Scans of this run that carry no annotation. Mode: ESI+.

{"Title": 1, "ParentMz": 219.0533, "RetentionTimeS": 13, "peaks": [[195.0413, 1000], [177.0323, 863], [195.0047, 773], [98.9699, 567], [116.9792, 406], [134.9878, 276], [176.9959, 253], [203.1306, 186], [56.9635, 176], [152.9960, 68], [159.0215, 65], [54.9855, 47], [217.0601, 47], [71.9485, 34], [118.0805, 26]]}

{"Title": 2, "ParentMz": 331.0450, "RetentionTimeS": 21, "peaks": [[162.1115, 1000], [198.0970, 194], [145.0530, 112], [225.0602, 106], [151.0194, 98], [132.0763, 95], [91.0554, 67], [127.0328, 60], [144.0648, 53], [305.0643, 46], [162.0732, 45], [180.0861, 41], [243.0628, 41], [104.9918, 36], [96.9240, 35], [164.0083, 34], [162.0243, 34], [142.0182, 32], [124.0031, 29], [123.0964, 29], [199.0282, 25], [80.9582, 24]]}

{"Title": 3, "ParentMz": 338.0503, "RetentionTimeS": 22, "peaks": [[162.1116, 1000], [331.0453, 541], [160.0283, 353], [331.2077, 271], [287.0569, 252], [299.1395, 193], [162.0483, 166], [331.1718, 135], [210.0890, 108], [273.1362, 61], [160.0385, 47]]}

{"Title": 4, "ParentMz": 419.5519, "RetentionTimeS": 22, "peaks": [[176.0638, 1000], [162.1118, 581], [176.0058, 435], [160.0330, 421], [114.8936, 401], [331.0382, 363], [134.0181, 348], [112.8908, 271], [331.1320, 202], [347.1093, 186], [162.0463, 169], [340.1233, 164], [340.0543, 123], [323.1066, 120], [174.0581, 117], [287.0498, 113], [198.0945, 94], [196.8648, 93], [340.0061, 82], [164.0291, 57], [220.0307, 49]]}

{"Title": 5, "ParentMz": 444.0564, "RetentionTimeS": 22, "peaks": [[176.0663, 1000], [160.0357, 721], [441.9052, 605], [405.9557, 541], [114.8933, 529], [277.9084, 498], [276.9022, 465], [162.0487, 391], [162.1113, 366], [331.0408, 349], [220.9106, 330], [136.9417, 314], [220.0635, 256], [419.2462, 236], [176.0318, 229], [331.2115, 209], [279.8952, 193], [139.9148, 182], [176.0370, 153], [299.1268, 133], [284.9817, 130], [305.0816, 67]]}

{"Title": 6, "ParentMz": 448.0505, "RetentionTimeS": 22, "peaks": [[162.0501, 1000], [162.1134, 771], [176.0645, 749], [176.0119, 729], [411.9717, 579], [279.9035, 511], [277.9050, 509], [276.8957, 508], [160.0239, 412], [340.0699, 375], [405.9640, 328], [340.1076, 301], [120.0021, 268], [136.9371, 238], [175.0402, 216], [279.9188, 204], [278.8879, 204], [198.1064, 172], [443.8952, 172], [361.9548, 155], [331.1615, 148], [140.0705, 145]]}

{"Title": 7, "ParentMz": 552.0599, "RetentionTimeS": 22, "peaks": [[411.9677, 1000], [276.9014, 616], [299.1384, 552], [176.0645, 528], [136.9401, 513], [279.9092, 470], [208.0145, 418], [112.8970, 366], [302.0042, 311], [176.0398, 305], [284.9710, 302], [165.9601, 296], [114.8983, 274], [191.9815, 265], [388.0101, 252], [268.9999, 245], [522.9236, 234], [162.1125, 228], [456.8581, 218], [448.9796, 217], [443.9131, 215], [305.9174, 201]]}

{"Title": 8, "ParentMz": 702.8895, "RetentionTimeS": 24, "peaks": [[284.9715, 1000], [292.8745, 947], [276.9018, 933], [620.8865, 803], [538.8811, 720], [530.9789, 692], [448.9795, 645], [300.9451, 635], [440.9053, 558], [522.9092, 542], [702.8871, 517], [456.8813, 484], [218.9422, 475], [268.9979, 472], [316.9205, 454], [621.2073, 341], [202.9693, 292], [464.9489, 265], [234.9167, 258], [480.9273, 246], [366.9738, 245], [433.0055, 242]]}

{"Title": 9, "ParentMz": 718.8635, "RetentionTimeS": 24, "peaks": [[292.8748, 1000], [538.8843, 947], [718.8651, 892], [276.9005, 860], [620.8864, 682], [456.8806, 587], [316.9197, 562], [284.9716, 562], [300.9451, 538], [440.9070, 533], [702.8870, 524], [522.9085, 444], [530.9843, 428], [218.9419, 412], [554.8582, 411], [480.9235, 296], [464.9540, 294], [448.9764, 289], [562.9274, 272], [234.9167, 234], [382.9476, 198], [398.9232, 186]]}

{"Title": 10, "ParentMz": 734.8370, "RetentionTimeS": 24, "peaks": [[292.8761, 1000], [734.8367, 933], [538.8829, 708], [718.8638, 610], [554.8556, 594], [456.8804, 548], [300.9460, 479], [316.9208, 479], [276.9011, 448], [620.8835, 358], [636.8585, 314], [440.9083, 292], [218.9432, 267], [480.9259, 260], [562.9277, 221], [472.8586, 205], [522.9083, 204], [702.8901, 199], [284.9726, 197], [578.9010, 180], [234.9167, 178], [530.9807, 159]]}

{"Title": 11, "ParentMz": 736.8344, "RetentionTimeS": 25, "peaks": [[292.8757, 1000], [734.8380, 750], [554.8578, 614], [538.8834, 596], [456.8822, 534], [316.9193, 481], [736.8384, 447], [300.9471, 413], [276.9016, 394], [294.8737, 389], [556.8557, 328], [718.8656, 322], [218.9442, 288], [472.8542, 282], [636.8645, 263], [480.9285, 244], [620.8812, 240], [440.9080, 207], [496.9005, 198], [562.9283, 198], [398.9260, 193], [702.8893, 190]]}

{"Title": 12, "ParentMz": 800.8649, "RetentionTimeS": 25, "peaks": [[292.8746, 1000], [554.8572, 661], [800.8688, 624], [736.8362, 619], [456.8800, 608], [538.8840, 590], [734.8400, 583], [316.9190, 546], [300.9475, 520], [294.8729, 518], [636.8596, 507], [718.8629, 424], [276.9005, 406], [556.8557, 399], [620.8824, 393], [480.9264, 337], [702.8967, 337], [458.8762, 322], [218.9427, 257], [570.8291, 257], [638.8619, 216], [234.9165, 214]]}

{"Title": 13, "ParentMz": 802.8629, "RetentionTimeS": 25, "peaks": [[292.8759, 1000], [800.8687, 929], [538.8869, 781], [736.8400, 734], [456.8803, 729], [300.9467, 722], [316.9185, 675], [554.8574, 620], [480.9229, 604], [294.8740, 561], [636.8608, 546], [702.8904, 542], [802.8690, 518], [718.8621, 503], [620.8872, 478], [556.8576, 468], [276.8987, 446], [440.9105, 442], [734.8340, 404], [474.8503, 372], [464.9530, 358], [638.8615, 333]]}

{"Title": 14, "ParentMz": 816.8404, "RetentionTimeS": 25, "peaks": [[816.8385, 1000], [292.8754, 902], [316.9199, 657], [554.8566, 590], [456.8770, 587], [800.8657, 582], [636.8608, 539], [802.8633, 509], [300.9446, 501], [718.8640, 476], [538.8861, 460], [736.8352, 458], [294.8716, 422], [480.9276, 421], [556.8546, 389], [734.8426, 371], [620.8859, 366], [440.9083, 346], [562.9309, 341], [578.8994, 323], [472.8535, 316], [464.9554, 312]]}

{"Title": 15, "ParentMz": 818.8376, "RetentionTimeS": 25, "peaks": [[292.8764, 1000], [816.8408, 959], [316.9199, 786], [538.8795, 676], [294.8744, 548], [718.8621, 542], [300.9464, 534], [800.8708, 517], [818.8327, 515], [620.8885, 506], [554.8595, 480], [802.8654, 463], [562.9248, 462], [456.8787, 461], [736.8372, 421], [556.8516, 402], [638.8574, 402], [480.9255, 379], [540.8803, 377], [276.9033, 375], [458.8801, 369], [472.8524, 365]]}

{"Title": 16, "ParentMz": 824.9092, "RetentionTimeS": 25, "peaks": [[824.9116, 1000], [562.9305, 427], [480.9280, 409], [300.9464, 386], [316.9203, 307], [464.9520, 254], [644.9313, 249], [546.9543, 240], [726.9340, 198], [816.8439, 189], [818.8395, 177], [660.9034, 173], [292.8748, 148], [218.9427, 142], [578.9005, 119], [496.9016, 118], [538.8796, 118], [398.9230, 116], [294.8727, 114], [284.9734, 112], [382.9487, 99], [718.8663, 99]]}

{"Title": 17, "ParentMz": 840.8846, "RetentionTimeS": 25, "peaks": [[840.8842, 1000], [562.9277, 843], [824.9094, 752], [480.9259, 720], [300.9454, 651], [316.9200, 561], [660.9059, 536], [464.9522, 444], [578.9022, 381], [742.9087, 333], [644.9332, 327], [546.9554, 282], [398.9222, 260], [218.9428, 243], [496.8995, 237], [382.9485, 198], [726.9340, 178], [284.9716, 151], [676.8782, 139], [818.8369, 130], [816.8361, 122], [234.9172, 89]]}

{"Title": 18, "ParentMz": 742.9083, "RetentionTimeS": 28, "peaks": [[316.9200, 1000], [300.9465, 903], [480.9235, 763], [218.9430, 596], [234.9176, 473], [464.9495, 441], [578.9026, 416], [562.9244, 385], [546.9504, 383], [382.9504, 352], [398.9177, 328], [496.8981, 278], [661.1840, 265], [332.8937, 222], [660.9156, 205], [579.3554, 195], [610.8508, 174], [284.9717, 173], [448.9714, 172], [136.9403, 172], [579.3231, 151], [425.1250, 122]]}

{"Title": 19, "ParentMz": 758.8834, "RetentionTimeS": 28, "peaks": [[316.9201, 1000], [480.9247, 900], [300.9445, 878], [578.9009, 667], [218.9422, 576], [464.9531, 533], [562.9262, 467], [660.8999, 413], [382.9501, 375], [546.9565, 364], [496.8983, 332], [398.9235, 293], [234.9182, 252], [284.9694, 244], [425.1288, 235], [332.8919, 233], [414.8923, 207], [742.8996, 162], [448.9732, 140], [579.3514, 135], [512.8721, 127], [579.3221, 111]]}

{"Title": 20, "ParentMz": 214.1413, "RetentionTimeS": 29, "peaks": [[214.1415, 1000], [127.0897, 423], [113.0316, 144], [95.0865, 132], [65.0406, 73], [161.1280, 57], [55.0558, 33]]}

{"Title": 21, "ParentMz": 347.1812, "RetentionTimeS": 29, "peaks": [[347.1823, 1000], [214.1434, 443], [136.9402, 73], [197.1265, 73], [179.1428, 67], [214.1843, 49], [166.9474, 40], [161.1334, 27], [96.9292, 25], [155.0821, 23], [303.0186, 22], [121.0651, 21], [303.0309, 18], [197.1596, 18], [153.0893, 16], [127.9855, 14]]}

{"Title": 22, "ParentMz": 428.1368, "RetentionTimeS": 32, "peaks": [[428.1396, 1000], [387.1774, 977], [387.2354, 114], [368.0056, 65], [411.2898, 61], [267.1287, 54], [147.0633, 42], [386.9652, 35], [281.0993, 24], [305.1270, 22], [388.7636, 20]]}

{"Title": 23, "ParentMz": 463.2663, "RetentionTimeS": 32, "peaks": [[463.2652, 1000], [445.2316, 928], [428.1361, 561], [387.1782, 412], [445.3163, 51], [445.2890, 45], [368.0078, 34], [281.1061, 29], [283.1499, 22], [418.2195, 21], [445.1502, 21]]}

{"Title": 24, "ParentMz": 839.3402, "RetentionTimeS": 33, "peaks": [[453.1657, 1000], [425.1353, 375], [839.3383, 185], [521.3079, 33]]}

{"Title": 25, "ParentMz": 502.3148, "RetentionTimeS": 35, "peaks": [[502.3136, 1000], [88.1128, 767], [473.2624, 686], [460.2656, 302], [415.2082, 203]]}

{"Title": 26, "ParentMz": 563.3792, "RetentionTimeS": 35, "peaks": [[502.3140, 1000], [563.3725, 366], [473.2628, 240], [460.2665, 110], [415.2111, 63]]}

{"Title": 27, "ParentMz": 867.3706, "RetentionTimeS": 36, "peaks": [[453.1647, 1000], [867.3657, 367], [454.5537, 264], [454.7200, 188], [454.8794, 146], [454.0568, 116], [454.3778, 104], [454.4087, 97], [455.0558, 95], [454.2431, 65], [454.0778, 65], [451.7221, 51], [415.2093, 26], [454.2899, 21]]}

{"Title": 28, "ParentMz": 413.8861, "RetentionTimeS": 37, "peaks": [[201.0536, 1000], [286.1420, 954], [135.0431, 199], [143.0480, 191], [171.0424, 183], [115.0539, 46], [173.0580, 46], [159.0450, 38], [151.1000, 21], [215.1117, 21]]}

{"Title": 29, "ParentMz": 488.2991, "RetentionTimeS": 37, "peaks": [[417.2150, 1000], [415.2096, 347], [434.2399, 138], [135.0796, 79], [488.2971, 68], [136.0826, 67], [119.0848, 66], [283.1443, 53], [120.0886, 46], [282.1415, 44], [74.0976, 39], [399.2020, 33], [416.2186, 32], [281.1373, 27], [297.1240, 23], [137.0862, 21]]}

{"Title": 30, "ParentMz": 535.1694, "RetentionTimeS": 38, "peaks": [[453.1652, 1000], [417.2139, 937], [516.3265, 283], [415.2080, 249], [434.2404, 123], [535.1635, 76], [488.2987, 71], [437.1938, 41], [416.2092, 33], [283.1412, 28], [475.1525, 23]]}

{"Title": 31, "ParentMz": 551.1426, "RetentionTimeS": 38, "peaks": [[453.1652, 1000], [417.2138, 403], [516.3298, 146], [415.2105, 137], [434.2397, 63], [488.2995, 38], [535.1602, 33], [283.1419, 22], [437.1901, 22]]}

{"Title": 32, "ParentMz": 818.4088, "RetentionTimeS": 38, "peaks": [[637.3906, 1000], [453.1653, 655], [415.2097, 460], [432.2359, 361], [558.4164, 355], [417.2167, 157], [119.0851, 125], [818.4111, 110], [387.1777, 108], [541.3916, 93], [516.3270, 88], [404.2035, 65], [281.1365, 37], [434.2403, 32], [551.3218, 31], [535.1691, 31], [135.0788, 28], [437.1869, 23], [488.2992, 23], [551.1481, 23]]}

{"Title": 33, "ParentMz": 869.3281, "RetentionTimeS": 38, "peaks": [[455.1667, 1000], [454.1695, 764], [453.1655, 566], [437.1917, 362], [851.3928, 74]]}

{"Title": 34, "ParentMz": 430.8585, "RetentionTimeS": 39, "peaks": [[133.0639, 1000], [119.0843, 270], [297.1323, 218], [415.2132, 148], [135.0804, 147], [414.1959, 63], [279.1212, 47], [413.2961, 41], [395.2952, 32], [120.0873, 31], [280.1193, 29], [129.0525, 29], [281.1400, 27], [121.0673, 25], [151.0760, 25], [367.3108, 21]]}

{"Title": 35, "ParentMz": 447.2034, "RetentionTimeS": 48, "peaks": [[415.2103, 1000], [119.0857, 329], [447.2035, 160], [135.0798, 108], [430.2314, 94], [281.1371, 53], [133.0640, 37], [353.1860, 35], [133.1005, 29], [165.0300, 23], [397.1990, 21]]}

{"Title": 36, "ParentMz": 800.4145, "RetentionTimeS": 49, "peaks": [[415.2104, 1000], [369.1814, 423], [432.2371, 236], [386.2078, 233], [800.4092, 150], [447.2030, 129], [119.0852, 82], [313.1189, 80], [430.2288, 78], [281.1371, 59], [135.0802, 29], [447.2609, 25], [353.1873, 21], [429.2386, 20]]}

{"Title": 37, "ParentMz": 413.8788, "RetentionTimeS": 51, "peaks": [[119.0849, 1000], [397.1992, 920], [263.1270, 362], [369.1807, 333], [313.1189, 276], [135.0797, 266], [133.0639, 99], [386.2074, 50], [129.0539, 46], [159.1152, 40], [247.1318, 38], [207.1004, 38], [217.1212, 37], [199.1112, 36], [261.1120, 30], [157.1006, 25], [117.0694, 25], [171.1158, 23], [257.0547, 23]]}

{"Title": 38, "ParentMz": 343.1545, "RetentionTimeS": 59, "peaks": [[163.0746, 1000], [234.0628, 63], [287.0648, 43], [326.1442, 32], [252.0747, 32], [233.0667, 24], [227.0486, 20]]}

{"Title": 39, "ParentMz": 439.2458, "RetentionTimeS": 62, "peaks": [[119.0857, 1000], [133.0632, 226], [439.2501, 177], [261.1090, 141], [227.1805, 40], [133.0892, 37], [222.9027, 32], [115.0542, 27]]}

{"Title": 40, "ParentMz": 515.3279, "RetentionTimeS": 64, "peaks": [[59.0626, 1000], [457.2625, 577], [467.1809, 390], [439.1981, 364], [457.3278, 282], [467.3735, 282], [449.3608, 214], [457.2896, 214], [397.2619, 197], [431.3541, 182], [439.1557, 138], [413.3400, 134], [439.2474, 133], [457.1868, 131], [403.3563, 129], [467.3068, 124], [119.0874, 118], [161.1366, 114], [355.2109, 98], [261.1113, 95], [439.3781, 87], [467.3369, 80]]}

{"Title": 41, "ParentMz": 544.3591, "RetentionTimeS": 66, "peaks": [[542.3224, 1000], [518.3216, 464], [184.0730, 269], [524.3137, 91], [468.3047, 43], [525.1808, 27], [88.1133, 26], [500.3107, 20]]}

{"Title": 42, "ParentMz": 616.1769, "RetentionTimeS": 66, "peaks": [[616.1746, 1000], [542.3225, 830], [544.3445, 314], [518.3214, 308], [184.0733, 146], [557.1644, 78], [524.3123, 42], [544.4044, 34], [468.3089, 25], [500.3188, 18], [556.2684, 17], [599.4396, 17]]}

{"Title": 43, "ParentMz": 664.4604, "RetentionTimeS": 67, "peaks": [[616.1741, 1000], [542.3228, 400], [664.4623, 246], [557.1627, 164], [518.3239, 158], [544.3390, 140], [616.4578, 111], [616.2949, 36], [647.4322, 29], [524.3093, 27], [184.0732, 24], [133.0861, 21]]}

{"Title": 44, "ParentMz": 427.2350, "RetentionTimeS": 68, "peaks": [[321.2389, 1000], [149.0224, 926], [59.0616, 646], [337.2120, 478], [427.2334, 428], [279.0951, 388], [279.1600, 260], [209.0864, 236], [337.1772, 217], [321.1832, 181], [133.0640, 159], [219.0538, 138], [191.0699, 132], [337.2728, 132], [223.0966, 95], [119.0855, 84], [159.1184, 74], [187.1088, 71], [237.0654, 61], [167.0376, 52], [238.1553, 49], [321.2708, 48]]}

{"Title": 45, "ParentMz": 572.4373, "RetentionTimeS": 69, "peaks": [[484.3819, 1000], [572.4343, 999], [490.2921, 900], [467.3689, 824], [431.2131, 581], [321.2400, 570], [555.4181, 483], [490.3506, 477], [327.2000, 409], [431.3467, 369], [427.2353, 339], [421.3623, 312], [449.3585, 285], [403.3523, 249], [133.0869, 218], [484.2954, 195], [337.2354, 183], [490.3747, 173], [239.1624, 172], [427.2906, 169], [413.3391, 167], [337.2105, 158]]}

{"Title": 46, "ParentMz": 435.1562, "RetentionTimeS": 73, "peaks": [[397.1988, 1000], [207.1014, 294], [263.1283, 264], [435.1576, 257], [399.2513, 172], [135.0793, 126], [199.1108, 109], [399.2023, 107], [133.0645, 88], [299.1603, 81], [301.1366, 75], [399.3290, 72], [318.2995, 59], [199.0732, 55], [157.1030, 36], [145.0996, 34], [156.0918, 29], [171.1141, 27], [265.1286, 25], [173.0967, 23], [136.0832, 21]]}

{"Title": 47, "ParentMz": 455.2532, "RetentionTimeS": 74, "peaks": [[397.1995, 1000], [59.0623, 355], [263.1275, 302], [435.1511, 177], [207.0997, 148], [442.2578, 102], [399.2450, 88], [135.0805, 58], [455.2536, 52], [199.1089, 42], [399.3277, 41], [299.1598, 39], [199.0719, 33], [399.2034, 33], [133.0646, 27], [171.1152, 27], [173.0916, 24], [442.2871, 24]]}

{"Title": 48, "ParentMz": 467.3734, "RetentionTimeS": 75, "peaks": [[465.2227, 1000], [398.3228, 406], [405.1677, 317], [398.2045, 201], [264.1364, 194], [208.1054, 135], [135.0802, 127], [207.1012, 114], [133.0643, 96], [129.0553, 77], [136.0835, 66], [465.3858, 61], [263.1295, 57], [134.0743, 49], [414.3052, 43], [171.1167, 41], [133.0991, 36], [233.1217, 32], [215.1793, 31], [465.1949, 30], [398.2177, 28]]}

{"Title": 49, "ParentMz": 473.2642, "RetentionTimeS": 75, "peaks": [[465.2222, 1000], [59.0629, 654], [405.1663, 451], [473.2618, 432], [398.3199, 340], [398.2031, 313], [467.2290, 188], [135.0774, 143], [467.2411, 141], [208.1044, 106], [339.2619, 93], [264.1290, 88], [465.2615, 76], [467.2846, 63], [207.0999, 61], [411.1040, 59], [133.0633, 58], [381.2973, 57], [119.0854, 47], [467.3441, 47], [467.3707, 47], [398.2471, 43]]}

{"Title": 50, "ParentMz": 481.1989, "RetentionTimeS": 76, "peaks": [[465.2218, 1000], [473.2629, 662], [481.1959, 595], [405.1692, 438], [398.2025, 390], [398.3247, 206], [467.2282, 196], [208.1031, 143], [264.1302, 118], [465.1819, 109], [467.3806, 107], [207.1012, 104], [473.3664, 95], [173.1009, 86], [398.2993, 72], [431.3510, 68], [136.0792, 68], [437.2855, 61], [172.1198, 57], [133.0619, 50], [263.1246, 47], [465.3569, 47]]}

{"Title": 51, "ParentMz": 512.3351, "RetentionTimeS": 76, "peaks": [[481.1968, 1000], [465.2231, 843], [398.2042, 426], [405.1642, 377], [473.2675, 326], [512.3370, 271], [398.3284, 136], [477.3883, 97], [184.0739, 85], [467.2419, 82], [449.3590, 67], [264.1288, 60], [481.3590, 56], [327.2031, 46], [481.3141, 42], [473.3219, 41], [473.3565, 41], [465.3721, 41], [381.2042, 37], [200.1113, 36], [263.1273, 31], [136.0845, 30]]}

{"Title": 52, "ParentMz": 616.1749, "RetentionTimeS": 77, "peaks": [[566.3185, 1000], [616.1735, 575], [507.2449, 520], [544.3368, 285], [558.2913, 140], [557.1615, 63], [499.2199, 33], [526.3261, 28], [542.3179, 22]]}

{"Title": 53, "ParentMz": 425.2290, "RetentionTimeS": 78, "peaks": [[371.1940, 1000], [133.0644, 509], [149.0220, 424], [159.0205, 342], [215.0812, 187], [219.0784, 95], [275.1380, 91], [135.0768, 59], [291.1566, 56], [231.1010, 56], [167.0328, 47], [233.1211, 45], [147.1185, 44], [193.1236, 20], [85.0306, 20]]}

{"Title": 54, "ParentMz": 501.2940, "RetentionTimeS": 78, "peaks": [[482.3232, 1000], [184.0731, 504], [59.0625, 453], [337.2740, 385], [478.2897, 281], [371.1971, 267], [425.3451, 220], [501.2936, 206], [464.3127, 128], [482.1989, 120], [460.2755, 53], [371.2232, 38], [149.1282, 35], [478.3246, 34], [447.3411, 29], [159.0215, 25]]}

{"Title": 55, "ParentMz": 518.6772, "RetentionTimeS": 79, "peaks": [[482.3218, 1000], [478.2997, 361], [184.0717, 358], [501.2903, 331], [337.2727, 321], [371.1991, 179], [425.3424, 112], [501.3763, 78], [460.2809, 54], [465.3571, 47], [464.3069, 45], [482.1823, 40], [482.2072, 37], [159.0179, 31], [425.3236, 29], [478.3609, 28], [306.2762, 27], [258.1069, 27], [478.3372, 25], [458.2158, 25], [482.7015, 23], [215.0773, 21]]}

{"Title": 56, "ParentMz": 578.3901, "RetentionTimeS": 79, "peaks": [[522.3451, 1000], [520.3384, 698], [184.0731, 280], [482.3219, 85], [578.3882, 83], [185.0763, 72], [504.3351, 59], [186.0775, 49], [501.2930, 38], [502.3303, 33], [478.2944, 24], [337.2743, 23], [518.3239, 21]]}

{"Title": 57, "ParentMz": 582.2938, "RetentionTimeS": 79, "peaks": [[520.3388, 1000], [522.3425, 879], [582.2921, 264], [184.0733, 250], [578.3920, 126], [482.3229, 79], [504.3363, 64], [502.3243, 57], [523.2195, 46], [578.3046, 38], [518.3221, 35], [501.2958, 35], [185.0761, 32], [561.2744, 23], [451.1658, 21], [186.0768, 21], [337.2740, 20]]}

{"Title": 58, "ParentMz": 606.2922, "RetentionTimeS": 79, "peaks": [[520.3389, 1000], [522.3454, 778], [590.3207, 571], [582.2924, 491], [531.2472, 245], [606.2897, 179], [590.4235, 120], [578.3920, 103], [523.2202, 96], [184.0733, 90], [502.3213, 77], [482.3219, 69], [573.3997, 56], [590.4509, 54], [504.3317, 52], [518.3181, 42], [451.1718, 29], [478.3005, 26], [521.3472, 23], [504.3622, 22]]}

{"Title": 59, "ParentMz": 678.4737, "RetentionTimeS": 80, "peaks": [[520.3379, 1000], [522.3476, 706], [590.3193, 583], [582.2952, 371], [678.4740, 329], [606.2864, 217], [590.4219, 212], [531.2437, 199], [578.3896, 118], [618.1775, 107], [482.3231, 103], [661.4492, 97], [523.2182, 89], [518.3211, 79], [547.2291, 69], [606.3363, 48], [618.3051, 46], [617.1770, 46], [504.3350, 45], [573.3982, 41], [502.3304, 40], [184.0742, 36]]}

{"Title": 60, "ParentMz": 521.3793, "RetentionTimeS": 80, "peaks": [[184.0736, 1000], [503.3319, 219], [185.0762, 140], [104.1080, 98], [502.3285, 68], [125.0000, 40], [105.1107, 26]]}

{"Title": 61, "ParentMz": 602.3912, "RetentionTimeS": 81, "peaks": [[521.3400, 1000], [523.3458, 277], [544.3374, 274], [184.0725, 243], [503.3314, 120], [185.0754, 68], [520.3389, 29], [186.0758, 28], [602.3834, 25], [338.2834, 22]]}

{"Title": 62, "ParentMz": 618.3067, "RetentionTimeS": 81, "peaks": [[521.3401, 1000], [618.3052, 444], [544.3372, 338], [523.3483, 281], [184.0728, 178], [503.3329, 113], [602.3268, 79], [558.2805, 75], [520.3381, 37], [186.0779, 32], [185.0758, 29], [602.3913, 29], [502.2650, 26]]}

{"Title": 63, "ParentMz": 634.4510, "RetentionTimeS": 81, "peaks": [[521.3403, 1000], [618.3051, 451], [544.3381, 308], [523.3456, 205], [634.4495, 193], [184.0723, 110], [503.3316, 96], [558.2911, 91], [602.3317, 79], [502.2540, 56], [618.1758, 49], [526.3297, 34], [185.0749, 32], [602.3869, 31], [499.2022, 30], [523.2549, 29], [473.1887, 28], [520.3419, 26], [337.2058, 25], [617.1882, 24], [502.3287, 22], [617.4119, 21]]}

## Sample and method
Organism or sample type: Homo sapiens
Study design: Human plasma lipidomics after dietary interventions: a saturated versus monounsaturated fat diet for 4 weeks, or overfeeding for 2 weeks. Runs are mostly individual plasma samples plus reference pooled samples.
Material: plasma
Study: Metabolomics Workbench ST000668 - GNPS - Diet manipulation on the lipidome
